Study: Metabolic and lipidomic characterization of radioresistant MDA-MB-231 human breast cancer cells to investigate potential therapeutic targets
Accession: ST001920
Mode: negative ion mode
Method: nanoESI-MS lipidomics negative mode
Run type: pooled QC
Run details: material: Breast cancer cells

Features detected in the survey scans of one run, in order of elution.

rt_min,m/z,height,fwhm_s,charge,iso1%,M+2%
0.51,835.5,4.3e3,1,1,76,-
0.51,776.3,3.5e3,4,-,-,-
0.51,592.2,6.1e3,9,-,-,-
0.51,556.9,5.4e3,12,-,-,-
0.51,748.7,4.9e3,1,-,-,-
0.51,626.2,3.5e3,11,-,-,-
0.51,632.0,4.3e3,9,-,-,-
0.51,533.7,3.8e3,3,-,-,-
0.51,861.6,3.6e3,2,-,-,-
0.51,1065.3,3.3e3,3,-,-,-
0.51,1037.8,3.2e3,17,-,-,-
0.51,647.9,2.9e3,2,-,-,-
0.52,568.2,6.8e3,6,-,-,-
0.52,618.2,4.5e3,5,-,-,-
0.52,567.5,4.3e3,5,-,-,-
0.52,774.5,3.6e3,7,-,-,-
0.52,766.6,3.2e3,4,-,-,-
0.52,791.4,3.1e3,11,-,-,-
0.52,746.7,2.9e3,2,-,-,-
0.52,666.2,2.8e3,2,-,-,-
0.52,558.4,7.1e3,2,-,-,-
0.52,616.1,7.0e3,6,-,-,-
0.52,819.6,4.1e3,6,-,-,-
0.52,1060.7,3.1e3,6,-,-,-
0.52,1040.9,2.8e3,3,-,-,-
0.52,836.1,3.3e3,6,-,-,-
0.52,842.4,3.1e3,2,-,-,-
0.52,630.2,3.1e3,7,-,-,-
0.52,821.6,2.8e3,5,-,-,-
0.52,595.2,7.0e3,5,-,-,-
0.52,560.0,6.1e3,10,-,-,-
0.52,613.9,4.7e3,11,-,-,-
0.52,1041.5,3.9e3,12,-,-,-
0.52,722.6,3.9e3,3,-,-,-
0.52,776.6,3.4e3,3,-,-,-
0.52,774.7,3.2e3,2,-,-,-
0.52,1062.5,2.9e3,2,-,-,-
0.53,593.0,3.7e3,4,-,-,-
0.53,511.9,3.2e3,3,-,-,-
0.53,508.8,6.0e3,2,-,-,-
0.53,806.6,4.1e3,6,-,-,-
0.53,614.3,3.8e3,1,-,-,-
0.53,757.6,3.7e3,6,-,-,-
0.53,581.4,3.4e3,6,-,-,-
0.53,1040.2,3.3e3,4,-,-,-
0.53,757.4,3.3e3,5,-,-,-
0.53,1014.4,3.3e3,5,-,-,-
0.53,1064.0,3.0e3,7,-,-,-
0.53,548.5,2.8e3,1,-,-,-
0.53,566.6,6.2e3,2,-,-,-
0.53,883.6,4.2e3,3,-,-,-
0.53,616.6,4.1e3,2,-,-,-
0.53,617.1,4.0e3,5,-,-,-
0.53,618.2,3.7e3,7,1,63,-
0.53,577.1,3.4e3,7,-,-,-
0.53,888.5,4.0e3,8,1,78,-
0.53,569.2,3.7e3,3,-,-,-
0.53,509.0,6.9e3,15,1,54,-
0.53,835.6,5.4e3,3,-,-,-
0.53,551.2,4.6e3,6,-,-,-
0.53,596.8,3.5e3,5,-,-,-
0.53,1086.6,3.3e3,7,-,-,-
0.53,748.2,3.3e3,1,-,-,-
0.53,783.4,3.3e3,2,-,-,-
0.54,595.2,6.5e3,5,-,-,-
0.54,580.2,4.8e3,11,-,-,-
0.54,784.1,4.5e3,1,-,-,-
0.54,775.6,3.8e3,8,-,-,-
0.54,1067.2,3.6e3,4,-,-,-
0.54,792.5,3.2e3,7,1,67,-
0.54,538.1,5.7e3,1,-,-,-
0.54,812.5,3.4e3,6,-,-,-
0.54,804.5,3.2e3,17,-,-,-
0.54,556.3,3.0e3,4,-,-,-
0.54,613.0,6.8e3,16,-,-,-
0.54,538.5,5.4e3,4,-,-,-
0.54,809.3,3.8e3,2,-,-,-
0.54,575.5,3.5e3,5,-,-,-
0.54,599.2,3.1e3,14,-,-,-
0.54,862.7,3.0e3,5,-,-,-
0.54,1042.6,2.8e3,4,-,-,-
0.54,590.2,6.3e3,9,-,-,-
0.54,511.3,5.3e3,5,-,-,-
0.54,630.9,4.0e3,4,-,-,-
0.54,1066.2,3.8e3,14,-,-,-
0.54,508.3,3.4e3,5,-,-,-
0.54,1015.2,2.9e3,3,-,-,-
0.54,579.6,2.8e3,2,-,-,-
0.54,567.1,5.3e3,9,-,-,-
0.54,1040.5,4.7e3,3,-,-,-
0.54,600.1,4.4e3,8,-,-,-
0.54,623.9,3.2e3,6,-,-,-
0.54,1039.4,3.0e3,1,-,-,-
0.55,863.2,3.0e3,1,-,-,-
0.55,886.6,6.6e3,7,-,-,-
0.55,581.3,3.4e3,9,-,-,-
0.55,634.2,3.1e3,6,-,-,-
0.55,721.6,3.1e3,5,-,-,-
0.55,1087.6,2.8e3,13,-,-,-
0.55,887.6,6.6e3,7,-,-,-
0.55,606.3,5.2e3,6,-,-,-
0.55,557.9,4.3e3,4,-,-,-
0.55,640.1,4.0e3,11,-,-,-
0.55,722.5,3.4e3,4,-,-,-
0.55,1038.7,3.1e3,9,-,-,-
0.55,540.3,3.1e3,1,-,-,-
0.55,764.5,2.8e3,6,-,-,-
0.55,761.6,5.9e3,2,-,-,-
0.55,593.5,5.6e3,3,-,-,-
0.55,567.1,5.0e3,6,-,-,-
0.55,809.9,4.9e3,9,-,-,-
0.55,785.0,4.7e3,4,-,-,-
0.55,834.0,2.8e3,4,-,-,-
0.55,578.3,5.7e3,2,-,-,-
0.55,552.2,4.8e3,8,-,-,-
0.55,835.8,3.8e3,1,-,-,-
0.55,617.6,3.2e3,3,-,-,-
0.55,634.9,3.2e3,12,-,-,-
0.55,831.2,3.0e3,3,-,-,-
0.56,596.2,7.0e3,8,-,-,-
0.56,534.1,4.3e3,8,-,-,-
0.56,864.7,4.2e3,4,-,-,-
0.56,750.6,4.1e3,4,-,-,-
0.56,1012.6,3.2e3,5,-,-,-
0.56,746.5,3.2e3,10,-,-,-
0.56,598.4,4.4e3,9,-,-,-
0.56,1062.7,3.9e3,4,-,-,-
0.56,776.5,3.9e3,5,-,-,-
0.56,507.2,3.8e3,4,-,-,-
0.56,509.6,3.4e3,2,-,-,-
0.56,804.7,3.3e3,9,-,-,-
0.56,1057.1,2.8e3,1,-,-,-
0.56,820.4,2.8e3,5,-,-,-
0.56,775.6,4.6e3,4,-,-,-
0.56,773.6,3.2e3,2,-,-,-
0.56,862.6,3.1e3,3,-,-,-
0.56,550.1,5.8e3,8,-,-,-
0.56,863.8,5.3e3,1,-,-,-
0.56,805.9,3.9e3,5,-,-,-
0.56,809.6,3.8e3,5,-,-,-
0.56,889.5,3.7e3,2,-,-,-
0.56,589.3,3.2e3,3,-,-,-
0.56,1069.4,2.9e3,6,-,-,-
0.56,884.6,2.9e3,4,-,-,-
0.56,802.3,2.8e3,1,-,-,-
0.57,567.7,4.8e3,2,1,45,-
0.57,757.8,4.3e3,2,-,-,-
0.57,552.2,4.3e3,14,-,-,-
0.57,549.3,3.6e3,2,-,-,-
0.57,807.7,7.1e3,3,1,68,-
0.57,789.4,6.9e3,12,-,-,-
0.57,887.6,6.5e3,4,-,-,-
0.57,1067.6,4.2e3,13,-,-,-
0.57,834.5,3.8e3,8,-,-,-
0.57,633.2,3.5e3,5,-,-,-
0.57,575.7,3.3e3,3,-,-,-
0.57,1014.5,3.2e3,5,-,-,-
0.57,746.7,3.0e3,1,-,-,-
0.57,812.4,3.0e3,3,-,-,-
0.57,1041.9,3.6e3,4,-,-,-
0.57,805.3,3.6e3,4,-,-,-
0.57,1038.9,3.5e3,26,-,-,-
0.57,889.6,3.1e3,7,-,-,-
0.57,641.9,2.8e3,13,-,-,-
0.57,1067.9,4.0e3,17,-,-,-
0.57,1040.5,3.9e3,7,-,-,-
0.57,657.1,3.0e3,4,1,63,-
0.57,765.2,2.9e3,2,-,-,-
0.57,616.1,7.5e3,9,-,-,-
0.57,790.3,6.7e3,8,-,-,-
0.57,583.7,6.6e3,6,-,-,-
0.57,835.6,5.8e3,11,1,71,-
0.57,559.8,5.5e3,11,-,-,-
0.57,566.8,5.5e3,6,-,-,-
0.57,784.5,4.1e3,3,-,-,-
0.57,1066.2,3.9e3,4,-,-,-
0.57,614.5,3.7e3,9,-,-,-
0.57,533.3,3.4e3,7,-,-,-
0.57,883.6,3.1e3,8,-,-,-
0.57,641.3,3.0e3,14,-,-,-
0.58,615.9,7.2e3,9,-,-,-
0.58,583.1,7.0e3,2,-,-,-
0.58,509.2,6.3e3,3,-,-,-
0.58,1088.3,3.6e3,6,-,-,-
0.58,774.6,3.0e3,5,-,-,-
0.58,1060.6,2.9e3,11,-,-,-
0.58,609.4,5.4e3,2,-,-,-
0.58,861.7,4.3e3,5,-,-,-
0.58,719.6,3.9e3,6,-,-,-
0.58,806.8,3.6e3,2,-,-,-
0.58,833.7,3.5e3,6,-,-,-
0.58,507.2,3.2e3,4,-,-,-
0.58,816.5,3.0e3,5,-,-,-
0.58,809.2,4.1e3,1,-,-,-
0.58,632.9,4.0e3,8,-,-,-
0.58,844.4,3.7e3,6,-,-,-
0.58,719.6,3.7e3,5,-,-,-
0.58,548.1,2.9e3,5,-,-,-
0.58,608.9,7.0e3,1,-,-,-
0.58,818.3,5.0e3,1,-,-,-
